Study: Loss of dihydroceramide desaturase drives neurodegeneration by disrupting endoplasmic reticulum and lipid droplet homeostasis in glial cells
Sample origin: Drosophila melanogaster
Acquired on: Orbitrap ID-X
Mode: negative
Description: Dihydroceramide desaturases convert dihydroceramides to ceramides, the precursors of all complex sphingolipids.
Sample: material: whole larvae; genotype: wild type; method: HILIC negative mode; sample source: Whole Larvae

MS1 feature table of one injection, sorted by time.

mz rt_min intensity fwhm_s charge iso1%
291.099 1.82 1.2e4 2 - -
234.063 1.82 1.4e5 4 1 8
250.039 1.82 7.8e4 4 1 10
154.051 1.82 2.4e4 4 - -
167.035 1.82 2.1e4 4 - -
329.088 1.82 1.7e4 5 - -
122.037 1.82 1.4e4 3 - -
140.986 1.82 1.3e4 4 - -
163.040 1.82 1.2e4 4 - -
243.081 1.83 1.0e5 4 1 8
96.977 1.83 1.2e4 2 - -
119.035 1.84 1.9e4 5 - -
76.970 1.86 7.7e4 2 - -
191.020 1.86 3.8e4 4 - -
116.035 1.86 3.0e4 7 - -
135.945 1.86 1.5e5 3 - -
91.022 1.86 1.1e5 2 - -
110.940 1.86 5.9e4 14 - -
97.041 1.86 4.8e4 4 - -
115.076 1.86 4.0e4 3 - -
114.056 1.86 3.6e4 4 - -
73.029 1.86 3.5e4 6 - -
114.020 1.86 2.4e4 5 - -
201.113 1.86 2.3e4 6 1 11
394.063 1.86 1.8e4 6 - -
217.083 1.86 1.4e4 6 - -
165.019 1.86 1.2e4 5 - -
277.120 1.86 1.2e4 6 - -
99.020 1.87 5.7e4 2 - -
129.092 1.88 2.5e4 5 - -
393.059 1.90 1.5e5 6 - -
136.943 1.90 1.1e5 12 1 4
111.020 1.90 6.7e4 4 - -
99.020 1.90 6.0e4 9 - -
124.991 1.90 2.1e4 12 - -
171.066 1.90 1.6e4 7 1 11
357.089 1.91 5.3e4 6 1 11
112.052 1.91 4.9e4 6 - -
157.052 1.91 1.9e4 14 - -
225.186 1.91 5.1e4 66 - -
141.021 1.91 3.4e4 9 - -
98.025 1.92 2.8e4 8 - -
103.040 1.93 8.1e4 15 - -
74.025 1.93 2.3e4 10 - -
88.004 1.93 1.5e4 13 - -
129.092 1.94 2.5e4 4 - -
748.009 1.95 2.1e4 9 1 34
194.046 1.98 4.2e4 15 1 10
115.076 1.98 4.0e4 9 - -
147.066 1.98 2.5e4 15 - -
748.343 1.98 1.8e4 7 - -
160.040 1.99 6.7e4 5 - -
747.675 1.99 2.2e4 7 - -
204.030 2.00 1.5e5 10 - -
114.936 2.00 2.3e4 12 - -
151.040 2.01 1.0e5 2 - -
192.067 2.01 5.8e4 3 - -
128.038 2.01 1.4e4 3 - -
178.073 2.02 1.9e4 7 - -
78.959 2.03 3.5e4 4 - -
393.060 2.03 1.9e4 8 - -
205.034 2.03 1.5e4 11 - -
192.067 2.04 1.0e5 5 1 8
97.041 2.04 4.8e4 12 - -
116.025 2.04 3.8e4 6 - -
141.021 2.04 3.7e4 4 - -
210.077 2.04 3.4e4 8 1 12
95.980 2.07 4.5e4 17 - -
146.046 2.07 3.4e4 35 1 8
151.040 2.08 1.3e5 7 1 8
231.006 2.08 1.3e5 13 1 7
78.959 2.08 5.0e4 8 - -
87.009 2.10 4.2e4 6 - -
194.906 2.10 4.7e4 31 - -
141.021 2.10 3.4e4 4 - -
96.970 2.10 3.3e4 16 - -
80.917 2.10 3.1e4 3 - -
277.119 2.10 1.3e4 13 - -
129.039 2.11 5.3e4 3 - -
115.076 2.11 4.3e4 8 - -
135.945 2.12 1.6e5 8 - -
90.010 2.13 3.2e4 19 - -
88.004 2.13 1.5e4 43 - -
129.039 2.14 4.8e4 6 - -
137.024 2.16 1.8e5 7 - -
87.009 2.17 4.0e4 10 - -
166.054 2.17 8.6e4 19 - -
93.035 2.17 8.5e4 16 1 7
115.076 2.17 4.1e4 4 - -
224.057 2.19 2.3e4 23 - -
116.929 2.20 1.5e5 2 - -
91.022 2.22 1.2e5 38 - -
78.919 2.23 6.2e4 7 - -
110.940 2.23 4.6e4 23 - -
116.025 2.23 4.3e4 12 - -
98.025 2.23 3.0e4 18 - -
116.928 2.24 1.7e5 11 - -
80.917 2.24 7.9e4 19 - -
349.140 2.24 7.7e4 8 1 18
129.019 2.24 4.9e4 17 - -
97.041 2.24 4.4e4 2 - -
90.010 2.24 3.4e4 7 - -
181.037 2.24 1.9e4 25 - -
173.093 2.26 1.3e4 12 - -
166.054 2.28 8.4e4 6 - -
185.022 2.28 5.2e4 20 1 5
99.926 2.28 2.0e4 30 - -
117.929 2.28 1.9e4 33 - -
194.068 2.28 1.7e4 8 - -
143.108 2.29 8.2e4 5 - -
97.041 2.29 4.7e4 3 - -
119.025 2.29 3.8e4 7 - -
102.056 2.29 1.3e4 65 - -
255.233 2.30 1.6e5 68 - -
283.264 2.30 1.5e5 70 - -
74.025 2.30 2.9e4 22 - -
166.054 2.31 8.7e4 23 - -
115.076 2.31 4.2e4 7 - -
154.947 2.31 1.2e4 35 - -
90.010 2.32 3.3e4 5 - -
99.020 2.33 6.3e4 4 - -
257.078 2.34 1.5e4 23 - -
140.010 2.35 7.8e4 6 - -
87.009 2.35 3.5e4 3 - -
136.943 2.37 8.4e4 6 - -
97.041 2.37 4.8e4 6 - -
130.087 2.38 4.6e4 25 - -
116.929 2.39 1.5e5 11 - -
91.030 2.39 8.8e4 46 - -
98.025 2.39 3.2e4 29 - -
99.020 2.40 6.7e4 4 - -
134.895 2.40 4.2e4 3 - -
90.010 2.40 3.9e4 7 - -
74.025 2.41 3.1e4 4 - -
112.052 2.42 5.9e4 47 - -
97.041 2.43 5.2e4 3 - -
116.025 2.43 4.8e4 6 - -
143.108 2.44 9.0e4 10 - -
99.020 2.44 6.4e4 4 - -
129.019 2.44 5.8e4 8 1 6
141.021 2.44 4.7e4 21 - -
96.977 2.44 3.2e4 37 - -
76.970 2.45 8.1e4 17 - -
78.919 2.45 3.2e4 2 - -
109.041 2.45 1.3e4 55 - -
88.040 2.46 8.4e4 10 - -
87.009 2.46 3.9e4 6 - -
137.940 2.47 1.1e5 31 - -
87.045 2.47 1.2e4 65 - -
91.040 2.48 8.2e4 4 - -
99.020 2.48 6.4e4 2 - -
114.056 2.48 4.8e4 35 - -
119.025 2.48 4.6e4 11 - -
237.092 2.48 1.4e4 16 - -
137.941 2.50 9.8e4 2 - -
266.090 2.50 1.5e4 12 - -
135.044 2.50 1.3e4 7 - -
74.025 2.51 3.3e4 10 - -
411.108 2.51 2.8e4 11 1 15
107.036 2.51 2.1e4 10 - -
309.095 2.51 1.8e4 10 1 13
157.052 2.52 2.5e4 21 - -
91.040 2.53 1.2e5 7 - -
71.014 2.53 2.7e4 8 - -
91.022 2.54 1.1e5 4 - -
116.025 2.54 4.3e4 3 1 6
302.066 2.55 1.1e5 9 1 10
159.031 2.55 2.6e4 28 - -
193.072 2.56 1.3e4 10 - -
95.980 2.57 4.5e4 34 - -
109.942 2.57 3.1e4 27 - -
88.041 2.58 7.0e4 3 - -
121.041 2.58 3.9e4 52 - -
141.021 2.59 5.4e4 9 - -
116.025 2.59 5.0e4 5 - -
194.082 2.59 4.5e4 12 1 13
110.940 2.60 4.5e4 11 - -
87.009 2.60 3.5e4 9 - -
157.052 2.60 2.9e4 4 - -
130.041 2.60 2.2e4 47 - -
153.023 2.60 1.4e4 70 - -
97.041 2.61 5.8e4 12 - -
159.031 2.61 3.3e4 4 - -
217.083 2.61 1.8e4 22 - -
196.065 2.61 1.2e4 4 - -
90.010 2.62 4.2e4 10 - -
91.022 2.64 9.8e4 6 - -
394.109 2.64 7.7e4 10 1 17
97.041 2.64 6.3e4 5 - -
157.052 2.65 3.1e4 5 - -
87.009 2.65 3.0e4 3 - -
141.030 2.65 2.0e4 17 - -
130.931 2.65 3.1e4 47 - -
173.489 2.65 1.2e4 7 - -
357.138 2.66 6.6e4 9 1 11
116.025 2.66 5.3e4 3 - -
393.115 2.66 3.9e4 11 - -
260.104 2.66 2.6e4 17 - -
196.065 2.66 1.4e4 2 - -
130.041 2.67 2.1e4 2 - -
97.041 2.68 6.0e4 5 - -
141.021 2.68 5.2e4 3 - -
119.025 2.68 5.0e4 3 - -
110.940 2.68 4.1e4 4 - -
91.022 2.70 9.2e4 3 - -
99.020 2.70 5.5e4 20 - -
130.041 2.70 2.5e4 2 - -
141.021 2.71 6.5e4 3 - -
91.030 2.71 5.8e4 6 - -
95.980 2.71 4.2e4 4 - -
129.092 2.71 3.9e4 62 - -
109.942 2.71 3.4e4 23 - -
284.268 2.71 2.7e4 57 - -
139.938 2.71 1.9e4 44 - -
196.065 2.71 1.7e4 3 - -
83.025 2.72 1.1e5 22 - -
114.936 2.72 4.7e4 41 - -
189.004 2.72 1.6e4 13 - -
187.098 2.73 1.5e4 21 - -
101.061 2.73 1.2e4 60 - -
187.073 2.73 1.2e4 26 - -
92.025 2.73 6.4e4 4 - -
159.031 2.73 3.8e4 35 - -
199.170 2.73 2.4e4 65 - -
132.900 2.73 2.1e4 25 - -
137.940 2.74 1.2e5 11 1 4
88.040 2.74 8.0e4 5 - -
112.052 2.74 4.7e4 18 - -
243.055 2.74 1.9e4 4 - -
94.030 2.74 1.6e4 15 - -
154.026 2.74 1.5e4 33 - -
110.025 2.75 1.0e5 4 - -
87.009 2.75 3.8e4 13 - -
94.013 2.75 2.1e4 93 - -
146.046 2.75 1.5e4 13 - -
113.024 2.75 1.2e4 10 - -
114.056 2.76 4.5e4 23 - -
107.025 2.76 4.1e4 112 - -
118.051 2.76 2.3e4 127 - -
253.218 2.76 2.0e4 11 - -
76.970 2.76 9.2e4 19 - -
157.123 2.76 6.3e4 74 1 11
103.040 2.76 4.9e4 40 - -
116.929 2.76 4.7e4 15 - -
279.030 2.76 4.2e4 5 - -
112.986 2.76 4.1e4 77 - -
202.070 2.76 3.8e4 3 - -
122.025 2.76 2.5e4 12 - -
96.970 2.77 1.5e5 12 - -
200.057 2.77 8.2e4 10 1 11
135.895 2.77 4.0e4 29 - -
130.041 2.77 2.3e4 7 - -
429.092 2.77 1.4e4 8 - -
201.070 2.77 1.3e4 3 - -
202.068 2.78 7.1e4 3 - -
202.086 2.78 6.1e4 3 - -
173.488 2.78 3.7e4 9 - -
82.030 2.78 3.4e4 15 - -
121.029 2.78 2.2e4 72 - -
142.041 2.78 1.5e4 6 - -
161.047 2.78 1.3e4 11 - -
94.982 2.78 1.2e4 8 - -
136.892 2.79 1.2e5 22 - -
136.943 2.79 5.5e4 15 - -
90.010 2.79 5.5e4 8 - -
106.041 2.79 3.2e4 97 - -
281.027 2.79 1.5e4 9 - -
171.068 2.79 1.3e4 3 - -
143.108 2.79 9.9e4 49 - -
202.072 2.79 8.9e4 5 - -
286.068 2.79 6.4e4 8 1 11
91.030 2.79 5.4e4 4 - -
115.076 2.79 5.1e4 40 - -
152.035 2.79 4.7e4 11 - -
303.083 2.79 3.6e4 10 - -
487.133 2.79 3.5e4 7 1 34
281.249 2.79 3.2e4 69 - -
495.118 2.79 2.7e4 6 - -
116.934 2.79 2.5e4 72 - -
196.065 2.79 2.5e4 9 - -
244.060 2.79 2.2e4 10 - -
137.892 2.79 1.8e4 21 - -
96.970 2.80 1.6e5 2 - -
121.041 2.80 5.0e4 46 - -
140.035 2.80 3.5e4 10 - -
129.039 2.80 2.0e4 31 - -
124.040 2.80 1.7e4 16 - -
549.090 2.80 1.4e4 4 - -
171.103 2.80 1.3e4 41 - -
159.103 2.80 1.3e4 54 - -
119.025 2.81 5.7e4 16 - -
133.041 2.82 2.1e4 83 - -
132.929 2.82 1.9e4 54 - -
141.031 2.82 1.8e4 17 - -
153.031 2.82 1.7e4 15 - -
111.937 2.82 1.5e4 34 - -
157.087 2.82 1.3e4 34 - -
173.489 2.82 3.3e4 11 - -
130.931 2.82 3.1e4 44 - -
243.056 2.82 1.9e4 5 - -
112.004 2.82 1.6e4 64 - -
83.025 2.83 1.2e5 52 - -
202.067 2.83 5.9e4 2 - -
281.043 2.83 5.4e4 12 - -
202.071 2.83 5.4e4 7 - -
110.940 2.83 4.8e4 12 - -
279.048 2.83 3.6e4 9 - -
280.036 2.83 3.3e4 8 - -
202.054 2.83 2.6e4 5 - -
202.089 2.83 2.4e4 9 - -
202.062 2.83 2.2e4 7 - -
283.040 2.83 1.9e4 10 - -
202.102 2.83 1.4e4 5 - -
279.233 2.83 1.2e4 10 - -
279.053 2.83 1.2e4 13 - -
178.051 2.84 1.7e5 81 - -
141.021 2.84 7.3e4 14 - -
202.084 2.84 5.8e4 8 - -
495.119 2.84 3.0e4 6 1 25
256.237 2.84 2.7e4 67 - -
306.058 2.84 2.5e4 14 - -
325.184 2.84 1.7e4 10 - -
167.036 2.84 1.5e4 3 - -
158.036 2.84 1.4e4 33 - -
132.020 2.85 2.3e4 156 - -
171.139 2.85 1.2e4 16 - -
110.025 2.86 9.6e4 4 - -
279.031 2.86 4.1e4 8 - -
157.052 2.86 3.6e4 6 - -
136.863 2.86 1.2e4 5 - -
92.025 2.87 1.4e5 6 1 7
114.936 2.87 4.3e4 6 - -
155.002 2.87 2.8e4 47 - -
281.054 2.87 1.3e4 9 - -
96.970 2.88 1.7e5 3 - -
116.025 2.88 6.3e4 18 - -
130.041 2.88 3.0e4 5 1 10
246.057 2.89 3.6e4 39 - -
87.009 2.89 3.3e4 7 - -
98.967 2.90 8.2e4 16 - -
193.072 2.90 7.2e4 11 - -
136.035 2.90 5.6e4 4 - -
196.065 2.90 2.6e4 6 - -
215.104 2.90 2.3e4 11 - -
189.088 2.90 1.4e4 9 - -
248.054 2.90 1.3e4 37 - -
98.967 2.92 6.3e4 3 - -
92.025 2.92 1.7e5 6 - -
157.052 2.92 2.8e4 14 - -
136.028 2.92 1.7e4 10 - -
171.008 2.93 1.8e5 9 1 5
92.928 2.93 4.1e4 22 - -
229.049 2.93 3.0e4 12 - -
88.040 2.94 5.7e4 4 - -
231.046 2.94 1.2e4 7 - -
91.030 2.95 4.0e4 6 - -
130.041 2.95 2.1e4 4 - -
110.940 2.96 4.2e4 3 - -
119.025 2.96 4.0e4 4 - -
97.041 2.99 5.2e4 5 - -
116.929 2.99 2.8e4 14 - -
164.072 3.02 5.1e4 9 - -
116.025 3.03 5.2e4 13 - -
114.936 3.03 3.5e4 31 - -
313.086 3.03 2.7e4 10 - -
70.946 3.03 1.9e4 14 - -
185.093 3.04 1.3e5 4 1 7
130.041 3.04 2.0e4 6 - -
72.943 3.04 1.6e4 17 - -
292.140 3.05 1.3e4 6 - -
130.087 3.06 5.5e4 12 1 8
97.041 3.08 5.7e4 5 - -
141.021 3.10 5.6e4 10 - -
88.040 3.10 4.2e4 5 - -
236.079 3.10 2.8e4 12 1 10
130.041 3.10 1.7e4 2 - -
135.945 3.13 1.3e5 7 - -
110.940 3.13 4.1e4 19 - -
151.026 3.14 1.3e5 3 - -
88.040 3.14 4.4e4 4 - -
111.020 3.15 5.7e4 5 - -
96.977 3.15 1.9e4 5 - -
94.925 3.16 3.1e4 8 - -
97.041 3.17 6.8e4 6 - -
157.052 3.17 2.8e4 4 - -
111.020 3.17 5.7e4 3 - -
130.041 3.17 2.1e4 5 - -
91.030 3.18 4.0e4 11 - -
162.042 3.19 4.6e4 10 - -
95.980 3.19 2.1e4 20 - -
116.025 3.20 5.5e4 14 - -
228.994 3.21 1.5e5 13 - -
96.977 3.22 1.6e4 17 - -
129.019 3.23 5.6e4 3 - -
111.020 3.23 5.4e4 3 - -
88.040 3.23 5.0e4 8 - -
157.052 3.23 3.0e4 4 - -
134.895 3.24 1.1e5 2 - -
315.108 3.24 2.2e4 11 - -
196.065 3.24 1.8e4 18 - -
